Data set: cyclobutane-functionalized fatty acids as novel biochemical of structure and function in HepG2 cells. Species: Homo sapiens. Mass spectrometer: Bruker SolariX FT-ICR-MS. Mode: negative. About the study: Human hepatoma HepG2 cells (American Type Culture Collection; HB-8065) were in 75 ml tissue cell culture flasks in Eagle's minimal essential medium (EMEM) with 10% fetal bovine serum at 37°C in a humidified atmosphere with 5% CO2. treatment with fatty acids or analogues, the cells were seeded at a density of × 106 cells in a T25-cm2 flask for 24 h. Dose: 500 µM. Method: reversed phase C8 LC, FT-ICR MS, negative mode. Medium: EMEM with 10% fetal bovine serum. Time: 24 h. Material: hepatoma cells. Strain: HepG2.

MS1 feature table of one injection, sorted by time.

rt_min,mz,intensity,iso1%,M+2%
26.65,371.767,1.2e5,-,-
26.67,715.495,1.0e5,-,-
26.67,779.545,8.1e4,-,-
26.67,262.858,7.9e4,-,-
26.68,788.544,1.4e5,-,-
26.68,981.099,1.1e5,-,-
26.68,989.770,1.1e5,-,-
26.68,935.726,8.8e4,-,-
26.70,1005.765,1.3e5,-,-
26.70,834.506,1.0e5,-,-
26.70,766.503,9.7e4,-,-
26.71,769.521,1.3e5,-,-
26.71,829.559,9.8e4,-,-
26.76,859.666,9.1e4,-,-
26.77,1174.245,1.3e5,-,-
26.77,832.573,8.4e4,-,-
26.79,765.508,1.2e5,-,-
26.80,962.745,1.3e5,-,-
26.80,330.252,6.1e4,-,-
26.82,638.580,1.3e5,-,-
26.83,1026.722,1.3e5,-,-
26.83,828.541,1.2e5,-,-
26.83,1046.700,1.2e5,-,-
26.83,1006.768,1.1e5,-,-
26.83,259.193,6.7e4,-,-
26.85,714.492,1.4e5,-,-
26.89,650.596,1.5e5,-,-
26.91,704.508,1.1e5,-,-
26.91,844.509,1.0e5,-,-
26.92,652.576,1.1e5,-,-
26.94,879.570,1.2e5,-,-
26.94,920.701,1.1e5,-,-
26.94,802.520,1.0e5,-,-
26.95,701.498,7.7e4,-,-
26.98,874.637,1.2e5,-,-
27.01,741.509,1.3e5,-,-
27.01,897.633,9.6e4,-,-
27.01,792.556,8.3e4,-,-
27.03,962.746,1.2e5,-,-
27.06,747.531,1.5e5,-,-
27.06,845.605,1.0e5,-,-
27.07,993.795,1.1e5,-,-
27.09,1502.034,1.3e5,-,-
27.09,451.446,1.1e5,-,-
27.09,786.510,7.6e4,-,-
27.10,267.531,6.9e4,-,-
27.12,709.593,1.5e5,-,-
27.12,230.881,8.5e4,-,-
27.13,695.568,9.8e4,-,-
27.13,981.099,9.6e4,-,-
27.15,721.582,7.7e4,-,-
27.16,843.653,1.2e5,-,-
27.16,673.468,9.0e4,-,-
27.18,1430.946,1.5e5,-,-
27.18,1529.059,1.1e5,-,-
27.18,384.788,9.5e4,-,-
27.18,670.557,9.3e4,-,-
27.19,873.635,1.4e5,60,-
27.19,1051.758,8.4e4,-,-
27.21,1471.054,1.4e5,-,-
27.22,951.680,1.0e5,-,-
27.24,770.560,1.3e5,-,-
27.24,384.272,1.1e5,-,-
27.25,804.538,1.4e5,-,-
27.25,1247.258,1.1e5,-,-
27.30,832.531,1.1e5,-,-
27.30,777.509,9.7e4,-,-
27.31,1429.943,1.4e5,-,-
27.37,673.467,9.7e4,-,-
27.40,727.532,9.4e4,-,-
27.45,692.605,1.2e5,-,-
27.45,1019.812,1.0e5,-,-
27.45,267.530,8.0e4,-,-
27.45,675.483,7.8e4,-,-
27.45,309.249,7.4e4,-,-
27.46,747.530,1.2e5,-,-
27.48,909.713,1.3e5,-,-
27.49,802.559,1.2e5,-,-
27.49,765.509,1.1e5,-,-
27.51,778.547,1.2e5,-,-
27.51,793.514,1.1e5,-,-
27.53,1006.724,1.1e5,-,-
27.53,777.547,1.1e5,-,-
27.55,804.539,1.2e5,-,-
27.56,818.570,1.4e5,-,-
27.56,726.528,1.3e5,-,-
27.56,969.745,8.9e4,-,-
27.56,479.476,8.2e4,-,-
27.58,747.565,1.0e5,-,-
27.59,844.509,1.4e5,-,-
27.59,988.758,1.3e5,-,-
27.59,918.721,1.1e5,-,-
27.61,802.520,1.2e5,-,-
27.61,259.193,7.8e4,-,-
27.62,1005.721,1.5e5,-,-
27.62,941.693,1.3e5,-,-
27.62,967.704,1.1e5,-,-
27.74,943.731,1.1e5,-,-
27.74,895.725,1.1e5,-,-
27.74,777.510,9.7e4,-,-
27.74,231.553,7.9e4,-,-
27.76,267.531,7.1e4,-,-
27.77,802.520,1.2e5,-,-
27.77,694.605,9.7e4,-,-
27.79,995.760,1.3e5,-,-
27.80,1629.194,1.3e5,-,-
27.83,857.587,1.4e5,-,-
27.83,972.698,1.3e5,-,-
27.83,1656.219,1.3e5,-,-
27.83,818.571,1.1e5,-,-
27.83,752.517,8.7e4,-,-
27.85,327.266,1.0e5,70,-
27.86,1630.201,1.2e5,-,-
27.88,802.460,1.3e5,-,-
27.89,998.779,1.3e5,-,-
27.89,650.157,1.0e5,-,-
27.92,258.858,1.3e5,-,-
27.92,720.513,1.2e5,-,-
27.92,773.563,1.1e5,-,-
27.94,1452.027,1.3e5,-,-
27.94,1009.735,1.1e5,-,-
27.94,738.491,8.9e4,-,-
27.95,708.636,1.1e5,-,-
27.95,752.542,1.1e5,-,-
27.97,256.866,8.2e4,-,-
27.98,804.540,1.3e5,-,-
28.00,372.285,1.1e5,-,-
28.01,943.709,1.4e5,-,-
28.04,787.511,1.5e5,-,-
28.04,240.191,9.1e4,-,-
28.04,747.531,8.6e4,-,-
28.04,316.280,7.0e4,-,-
28.06,1596.228,1.4e5,-,-
28.06,1502.041,1.3e5,-,-
28.06,802.520,9.5e4,-,-
28.06,744.492,8.5e4,-,-
28.07,995.735,1.3e5,-,-
28.09,359.265,1.5e5,-,-
28.09,744.502,1.4e5,-,-
28.09,814.541,8.6e4,-,-
28.12,1595.229,1.2e5,-,-
28.13,143.715,1.2e5,-,-
28.15,718.454,9.1e4,-,-
28.18,807.574,1.1e5,-,-
28.21,1478.037,1.2e5,-,-
28.21,779.560,9.3e4,-,-
28.24,507.507,1.1e5,-,-
28.24,961.778,1.0e5,-,-
28.27,315.945,1.1e5,64,-
28.28,965.774,1.5e5,-,-
28.28,999.790,1.4e5,71,-
28.28,992.791,1.2e5,-,-
28.28,797.569,1.2e5,-,-
28.33,1404.935,1.1e5,-,-
28.36,904.698,1.4e5,66,-
28.42,950.781,1.0e5,-,-
28.55,888.750,1.4e5,-,-
28.57,888.675,1.3e5,-,-
28.57,443.878,1.1e5,67,-
28.69,927.738,1.3e5,-,-
28.69,806.572,1.2e5,-,-
28.70,716.507,1.2e5,-,-
28.72,829.557,1.2e5,-,-
28.75,830.570,1.3e5,-,-
28.78,745.540,9.9e4,-,-
28.79,720.529,9.2e4,-,-
28.81,770.552,1.1e5,-,-
28.82,852.553,1.0e5,-,-
28.84,768.537,1.1e5,-,-
28.87,740.507,8.2e4,-,-
28.90,758.552,1.2e5,-,-
28.91,796.567,8.6e4,-,-
29.00,671.068,1.3e5,-,-
29.00,977.808,9.1e4,-,-
29.06,851.711,1.1e5,-,-
29.11,805.561,1.0e5,-,-
29.11,856.584,9.6e4,-,-
29.13,826.537,7.8e4,-,-
29.15,776.544,1.1e5,-,-
29.19,758.552,1.1e5,-,-
29.22,806.571,1.4e5,-,-
29.27,805.560,1.2e5,-,-
29.28,1031.853,1.1e5,-,-
29.31,958.786,1.1e5,-,-
29.33,459.197,7.6e4,-,-
29.46,767.523,8.8e4,-,-
29.49,823.583,7.2e4,-,-
29.51,1231.001,1.0e5,-,-
29.52,831.573,9.8e4,-,-
29.54,671.067,1.2e5,-,-
29.55,1257.013,1.4e5,-,-
29.55,904.699,9.6e4,-,-
29.63,827.082,1.4e5,-,-
29.69,806.572,1.3e5,-,-
29.69,776.544,1.2e5,-,-
29.73,744.538,1.1e5,-,-
29.73,856.583,8.1e4,-,-
29.76,826.538,9.9e4,-,-
29.78,1229.996,1.2e5,-,-
29.81,716.507,1.1e5,-,-
29.82,743.524,9.2e4,-,-
29.82,764.504,8.0e4,-,-
29.84,671.067,1.1e5,-,-
29.84,852.552,8.8e4,-,-
29.88,744.538,1.3e5,-,-
29.88,768.537,1.1e5,-,-
29.93,805.560,8.4e4,-,-
30.02,459.196,6.6e4,-,-
30.03,801.469,7.7e4,-,-
30.05,1161.692,1.1e5,-,-
30.09,826.538,1.2e5,-,-
30.11,904.698,1.4e5,-,-
30.17,793.515,1.4e5,-,-
30.17,856.584,1.3e5,-,-
30.17,776.507,1.2e5,-,-
30.18,776.544,1.3e5,-,-
30.20,766.521,1.4e5,-,-
30.23,800.464,1.4e5,-,-
30.24,743.524,8.7e4,-,-
30.29,806.571,1.2e5,-,-
30.35,459.196,9.8e4,-,-
30.39,776.507,1.2e5,-,-
30.39,801.467,8.6e4,-,-
30.44,776.544,1.2e5,-,-
30.48,856.583,9.0e4,-,-
30.50,827.083,1.3e5,-,-
30.56,767.524,9.3e4,-,-
30.57,844.508,8.8e4,-,-
30.60,777.510,6.6e4,-,-
30.62,744.539,8.9e4,-,-
30.69,716.507,1.4e5,-,-
30.77,805.559,1.1e5,-,-
30.78,776.505,1.4e5,-,-
30.78,671.067,1.3e5,-,-
30.78,818.571,1.0e5,-,-
30.80,776.544,1.2e5,-,-
30.80,794.518,7.6e4,-,-
30.81,799.587,8.2e4,-,-
30.83,267.530,6.0e4,-,-
30.85,459.196,9.7e4,-,-
30.85,764.504,9.3e4,-,-
30.87,798.581,1.4e5,-,-
30.97,826.539,1.1e5,-,-
31.03,856.583,9.7e4,-,-
31.05,830.570,1.1e5,-,-
31.12,459.196,1.1e5,-,-
31.18,258.858,1.0e5,-,-
31.21,854.566,9.3e4,-,-
31.24,830.570,1.3e5,-,-
31.29,827.082,1.1e5,-,-
31.29,805.560,8.6e4,-,-
31.29,743.525,8.6e4,-,-
31.36,776.544,1.2e5,-,-
31.39,981.097,8.9e4,-,-
31.39,459.196,8.3e4,-,-
31.45,819.529,1.1e5,-,-
31.45,777.510,7.0e4,-,-
31.48,856.584,1.3e5,-,-
31.53,671.068,1.2e5,-,-
31.53,794.517,7.8e4,-,-
31.62,804.541,1.1e5,-,-
31.68,805.560,1.3e5,-,-
31.69,831.574,8.2e4,-,-
31.74,830.570,1.0e5,-,-
31.75,827.083,1.4e5,-,-
31.75,904.699,7.5e4,-,-
31.86,805.560,1.1e5,-,-
31.87,671.068,1.3e5,-,-
31.87,819.527,1.0e5,-,-
31.87,794.518,8.0e4,-,-
31.92,800.465,9.6e4,-,-
32.14,459.196,7.7e4,-,-
32.17,800.464,1.4e5,-,-
32.27,844.509,8.5e4,-,-
32.32,805.561,9.1e4,-,-
32.36,766.521,1.4e5,-,-
32.36,742.521,1.3e5,-,-
32.41,776.507,1.3e5,-,-
32.44,800.464,1.3e5,-,-
32.45,830.571,8.5e4,-,-
32.45,716.507,7.7e4,-,-
32.50,794.518,8.8e4,-,-
32.51,650.964,9.7e4,-,-
32.59,819.529,1.1e5,-,-
32.60,827.083,1.4e5,-,-
32.62,805.559,1.0e5,-,-
32.74,459.196,9.7e4,-,-
32.84,776.504,1.1e5,-,-
32.86,651.004,7.0e4,-,-
32.89,818.570,1.0e5,-,-
32.92,805.559,1.3e5,-,-
32.92,718.523,1.1e5,-,-
32.93,806.572,1.1e5,-,-
32.93,844.510,1.1e5,-,-
33.07,671.068,1.3e5,-,-
33.13,459.196,6.7e4,-,-
33.17,806.572,1.0e5,-,-
33.28,740.506,7.1e4,-,-
33.32,805.559,1.0e5,-,-
33.38,827.082,1.2e5,-,-
33.43,830.571,1.0e5,-,-
33.47,800.464,1.0e5,-,-
33.55,806.572,1.2e5,-,-
33.55,794.517,1.2e5,-,-
33.55,827.082,9.7e4,-,-
33.56,718.523,1.2e5,-,-
33.56,1163.703,1.1e5,-,-
33.59,844.509,1.2e5,-,-
33.62,776.544,1.2e5,-,-
33.65,818.570,1.1e5,-,-
33.73,830.571,8.0e4,-,-
33.76,805.560,1.1e5,-,-
33.77,819.529,1.2e5,-,-
33.79,742.522,1.3e5,-,-
33.83,804.542,1.1e5,-,-
33.94,806.572,1.1e5,-,-
33.95,818.568,1.1e5,-,-
34.00,459.196,1.1e5,-,-
34.01,844.509,1.1e5,-,-
34.01,981.098,9.0e4,-,-
34.03,819.529,1.1e5,-,-
34.07,805.560,1.0e5,-,-
34.13,718.523,9.9e4,-,-
34.15,844.509,1.1e5,-,-
34.16,807.575,7.8e4,-,-
34.16,767.501,7.1e4,-,-
34.19,764.504,7.4e4,-,-
34.25,819.530,1.1e5,-,-
34.30,806.572,9.8e4,-,-
34.31,805.560,9.7e4,-,-
34.39,830.569,9.4e4,-,-
34.40,267.531,5.3e4,-,-
34.42,776.507,1.3e5,-,-
34.46,766.520,1.1e5,-,-
34.48,804.543,1.2e5,-,-
34.51,800.464,1.2e5,-,-
34.51,819.529,1.1e5,-,-
34.54,459.196,1.0e5,-,-
34.55,820.532,6.9e4,-,-
34.57,856.583,9.0e4,-,-
34.64,830.570,1.1e5,-,-
34.66,776.507,1.2e5,-,-
34.67,718.524,1.0e5,-,-
34.69,742.521,1.1e5,-,-
34.71,805.559,1.1e5,-,-
34.80,819.529,1.4e5,-,-
34.86,1163.707,8.9e4,-,-
34.91,766.520,9.8e4,-,-
34.91,459.197,8.4e4,-,-
34.92,794.518,8.1e4,-,-
34.94,844.510,1.0e5,-,-
34.98,818.570,9.0e4,-,-
35.07,671.067,9.1e4,-,-
35.09,767.500,7.7e4,-,-
35.13,854.568,1.2e5,-,-
35.13,459.196,9.8e4,-,-
35.15,766.520,8.8e4,-,-
35.19,804.543,1.2e5,-,-
35.25,844.510,1.2e5,-,-
35.30,819.529,1.4e5,-,-
35.30,459.196,1.2e5,-,-
35.30,800.464,9.5e4,-,-
35.33,804.558,1.5e5,-,-
35.33,981.097,1.2e5,-,-
35.36,267.531,6.3e4,-,-
35.39,805.560,8.5e4,-,-
35.45,766.521,1.1e5,-,-
35.48,806.572,1.2e5,-,-
35.51,671.067,1.3e5,-,-
35.51,776.544,1.2e5,-,-
35.51,794.518,1.2e5,-,-
35.82,800.465,1.0e5,-,-
35.82,767.500,8.4e4,-,-
35.89,830.572,8.4e4,-,-
35.98,805.559,8.3e4,-,-
36.03,766.497,9.3e4,-,-
36.07,459.196,8.8e4,-,-
36.12,267.531,6.1e4,-,-
36.13,818.569,9.0e4,-,-
36.16,830.572,7.9e4,-,-
36.34,766.521,1.1e5,-,-
36.39,830.570,9.8e4,-,-
36.45,854.568,1.3e5,-,-
36.57,856.584,8.9e4,-,-
36.65,800.464,1.0e5,-,-
36.65,459.196,8.9e4,-,-
36.71,804.542,1.4e5,-,-
36.86,776.507,1.1e5,-,-
36.88,766.521,1.3e5,-,-
36.89,742.522,1.3e5,-,-
36.91,819.529,1.1e5,-,-
36.94,800.465,8.0e4,-,-
37.04,776.544,1.0e5,-,-
37.04,718.523,9.8e4,-,-
37.06,845.513,8.6e4,-,-
37.13,570.058,5.7e4,-,-
37.16,749.565,9.2e4,-,-
37.24,766.521,1.1e5,-,-
37.27,776.544,1.0e5,-,-
37.28,742.522,1.0e5,-,-
